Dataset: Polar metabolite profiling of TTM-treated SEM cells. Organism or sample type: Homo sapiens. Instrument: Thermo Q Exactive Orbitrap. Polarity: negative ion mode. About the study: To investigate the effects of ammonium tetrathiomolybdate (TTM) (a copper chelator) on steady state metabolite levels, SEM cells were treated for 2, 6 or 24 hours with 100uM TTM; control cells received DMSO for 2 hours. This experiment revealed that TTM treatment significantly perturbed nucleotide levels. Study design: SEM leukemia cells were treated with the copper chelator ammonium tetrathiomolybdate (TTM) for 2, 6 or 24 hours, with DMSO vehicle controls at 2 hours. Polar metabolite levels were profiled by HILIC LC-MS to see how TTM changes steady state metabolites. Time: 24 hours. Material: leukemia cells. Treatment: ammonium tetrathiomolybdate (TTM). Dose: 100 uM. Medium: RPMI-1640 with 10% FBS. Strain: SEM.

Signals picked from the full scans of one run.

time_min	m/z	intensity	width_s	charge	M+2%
18.57	295.405	7.1e5	17	-	-
18.57	185.976	4.0e5	24	-	-
18.57	225.968	2.9e5	21	-	-
18.57	318.951	2.8e5	17	-	-
18.57	315.401	2.8e5	8	-	-
18.57	838.393	2.3e5	13	-	-
18.59	310.934	2.7e6	24	-	-
18.59	376.906	2.2e6	23	-	-
18.59	738.758	1.9e6	21	1	-
18.59	468.854	1.9e6	20	-	-
18.59	416.898	1.8e6	23	-	-
18.59	348.387	1.7e6	21	-	-
18.59	484.849	1.7e6	24	-	-
18.59	441.863	1.6e6	21	-	-
18.59	253.926	1.3e6	28	-	-
18.59	489.852	1.2e6	20	-	-
18.59	399.883	1.2e6	16	-	-
18.59	526.827	1.2e6	14	-	-
18.59	482.870	1.0e6	22	-	-
18.59	230.947	9.7e5	29	-	-
18.59	296.907	9.5e5	28	1	-
18.59	897.706	8.7e5	22	-	-
18.59	383.888	8.2e5	24	-	-
18.59	802.742	7.8e5	22	-	-
18.59	613.299	7.2e5	17	-	-
18.59	400.840	6.0e5	23	-	-
18.59	199.955	5.9e5	31	-	-
18.59	286.924	5.3e5	20	-	-
18.59	244.962	5.2e5	22	-	-
18.59	180.960	3.9e5	22	-	-
18.59	305.919	3.9e5	25	-	-
18.59	100.001	3.7e5	26	-	-
18.59	825.227	3.4e5	18	-	-
18.59	710.273	2.1e5	18	-	-
18.59	580.312	2.1e5	23	-	-
18.59	335.397	2.1e5	17	-	-
18.61	685.776	2.7e6	21	1	-
18.61	203.986	2.5e6	31	-	-
18.61	150.962	1.8e6	28	-	-
18.61	771.745	1.8e6	22	1	-
18.61	401.369	1.7e6	22	-	-
18.61	164.964	1.6e6	31	-	-
18.61	758.756	1.5e6	20	-	-
18.61	844.725	1.5e6	15	-	-
18.61	877.710	1.1e6	20	1	-
18.61	246.942	1.1e6	21	-	-
18.61	84.990	1.1e6	32	-	-
18.61	106.041	1.0e6	8	-	-
18.61	480.852	9.8e5	23	-	-
18.61	864.719	7.1e5	20	-	-
18.61	109.040	6.5e5	7	-	-
18.61	182.004	6.2e5	26	-	-
18.61	950.689	5.7e5	10	-	-
18.61	719.263	4.8e5	16	-	-
18.61	838.059	4.5e5	24	-	-
18.61	754.085	4.1e5	32	-	-
18.61	653.794	4.1e5	20	-	-
18.61	548.827	4.0e5	18	-	-
18.61	588.834	4.0e5	17	-	-
18.61	633.294	3.9e5	20	-	-
18.61	590.814	3.6e5	24	-	-
18.61	481.886	3.6e5	22	-	-
18.61	165.973	2.8e5	18	-	-
18.61	91.639	2.7e5	21	-	-
18.61	191.950	2.7e5	25	-	-
18.61	389.876	2.6e5	11	-	-
18.61	164.955	2.2e5	20	-	-
18.61	226.017	2.0e5	24	-	-
18.61	79.864	2.0e5	22	-	-
18.61	146.979	1.9e5	16	-	-
18.63	168.973	6.8e5	29	-	-
18.63	646.789	4.1e5	14	-	-
18.63	408.883	3.7e5	20	-	-
18.63	878.210	3.2e5	16	-	-
18.63	743.258	2.5e5	10	-	-
18.63	155.000	2.4e5	17	-	-
18.63	174.954	2.2e5	23	-	-
18.63	172.963	2.1e5	30	-	-
18.63	103.027	2.0e5	24	-	-
18.65	335.016	1.1e6	3	-	-
18.65	163.994	7.4e5	30	-	-
18.65	155.992	2.3e5	25	-	-
18.65	417.861	2.0e5	8	-	-
18.67	860.049	4.9e5	21	-	-
18.67	188.930	4.0e5	15	-	-
18.67	772.247	3.8e5	21	-	-
18.67	138.999	3.2e5	29	-	-
18.67	388.887	2.4e5	22	-	-
18.67	80.013	1.9e5	8	-	-
18.69	98.022	2.9e5	21	-	-
18.69	866.719	2.8e5	15	-	-
18.69	311.938	2.2e5	7	-	-
18.71	232.924	7.6e5	29	-	-
18.71	334.917	4.0e5	10	-	-
18.71	188.932	3.4e5	12	-	-
18.71	372.893	1.9e5	9	-	-
18.75	124.001	1.6e6	12	-	-
18.75	101.989	5.7e5	31	-	-
18.76	162.969	5.4e5	26	-	-
18.78	100.982	2.4e5	14	-	-
18.80	165.040	1.5e6	8	-	-
18.80	167.004	1.3e6	5	-	-
18.80	364.990	7.0e5	6	-	-
18.80	356.998	6.0e5	5	-	-
18.80	106.996	5.3e5	7	-	-
18.80	286.918	5.2e5	8	-	-
18.80	123.014	3.6e5	5	-	-
18.80	288.917	3.5e5	7	-	-
18.80	219.968	2.2e5	7	-	-
18.90	726.749	2.6e5	13	-	-
18.90	852.713	2.4e5	9	-	-
18.92	162.954	3.9e5	6	-	-
18.92	885.697	2.1e5	7	-	-
18.94	335.016	2.9e6	7	1	-
18.94	640.780	3.8e5	8	-	-
18.94	620.785	3.6e5	12	-	-
18.94	673.768	3.4e5	12	-	-
18.94	799.728	2.6e5	10	-	-
18.94	693.764	2.6e5	14	-	-
18.94	567.801	2.5e5	14	-	-
18.96	116.959	1.7e6	5	-	-
18.96	746.745	2.7e5	13	-	-
18.96	779.732	2.6e5	8	-	-
18.98	106.041	6.9e5	8	-	-
18.98	83.025	4.8e5	8	-	-
18.98	562.799	4.3e5	23	-	-
18.98	91.030	2.7e5	13	-	-
18.98	136.051	2.4e5	19	-	-
18.98	122.036	2.2e5	7	-	-
18.98	148.051	2.1e5	12	-	-
18.98	701.750	1.9e5	12	-	-
19.02	408.854	6.6e5	20	1	-
19.02	734.736	4.0e5	12	-	-
19.02	311.880	1.9e5	22	-	-
19.02	312.893	1.9e5	22	-	-
19.03	416.841	2.7e6	27	1	-
19.03	456.834	1.3e6	23	1	-
19.03	522.805	7.3e5	25	-	-
19.03	355.872	6.5e5	23	1	-
19.03	628.771	6.3e5	19	1	-
19.03	375.868	5.1e5	15	1	-
19.03	840.703	4.4e5	12	-	-
19.03	284.898	4.2e5	23	-	-
19.03	681.755	2.6e5	11	-	-
19.03	946.667	2.5e5	13	-	-
19.03	383.855	2.3e5	31	-	-
19.03	648.767	2.3e5	9	-	-
19.03	962.641	1.9e5	21	-	-
19.03	575.788	1.9e5	25	-	-
19.05	750.712	3.3e5	28	-	-
19.05	856.676	3.3e5	21	-	-
19.05	636.758	2.1e5	16	1	-
19.05	352.867	2.1e5	22	-	-
19.05	656.754	1.9e5	18	-	-
19.07	350.870	3.0e6	26	-	-
19.07	312.875	3.1e5	22	-	-
19.07	253.905	2.3e5	19	-	-
19.09	206.928	3.0e5	19	-	-
19.11	95.986	1.6e6	26	-	-
19.11	293.898	3.2e5	23	-	-
19.11	272.900	2.7e5	23	-	-
19.13	138.941	3.3e6	21	-	-
19.13	182.931	3.1e6	21	1	7
19.13	220.887	2.3e6	18	1	14
19.13	139.975	2.1e6	26	-	-
19.13	260.879	1.9e6	19	1	-
19.13	326.851	1.7e6	19	1	14
19.13	366.844	1.2e6	24	1	16
19.13	72.970	7.1e5	24	-	-
19.13	200.941	6.8e5	21	-	-
19.13	118.957	3.6e5	26	-	-
19.13	156.952	3.5e5	24	-	-
19.13	161.957	3.2e5	18	-	-
19.13	288.895	3.0e5	21	-	-
19.13	382.818	2.9e5	20	-	-
19.13	198.905	2.6e5	19	-	-
19.13	187.934	2.5e5	21	-	-
19.13	276.853	2.4e5	16	-	-
19.13	285.932	1.9e5	18	-	-
19.15	160.949	1.8e6	27	1	-
19.15	472.808	5.9e5	28	-	-
19.15	140.939	2.2e5	19	-	-
19.17	432.815	1.1e6	32	-	-
19.17	538.779	5.2e5	25	-	-
19.17	448.789	3.7e5	21	-	-
19.17	342.825	3.2e5	18	-	-
19.17	578.772	2.9e5	36	-	-
19.17	363.859	2.8e5	30	-	-
19.17	872.649	2.3e5	27	-	-
19.19	262.877	2.8e5	20	-	-
19.19	141.973	1.9e5	21	-	-
19.21	80.012	2.0e6	15	-	-
19.23	644.745	4.2e5	28	1	13
19.23	554.754	2.4e5	25	-	-
19.23	660.719	2.1e5	24	-	-
19.25	488.781	2.2e5	30	-	-
19.27	109.040	5.3e5	9	-	-
19.27	83.025	4.1e5	5	-	-
19.27	424.828	3.8e5	26	-	-
19.27	148.051	2.2e5	9	-	-
19.27	136.051	1.9e5	13	-	-
19.27	132.056	1.9e5	11	-	-
19.29	106.041	7.8e5	12	-	-
19.29	766.686	1.9e5	26	-	-
19.43	335.016	2.0e6	5	1	8
19.43	167.004	3.1e5	4	-	-
19.57	335.016	4.6e5	10	1	-
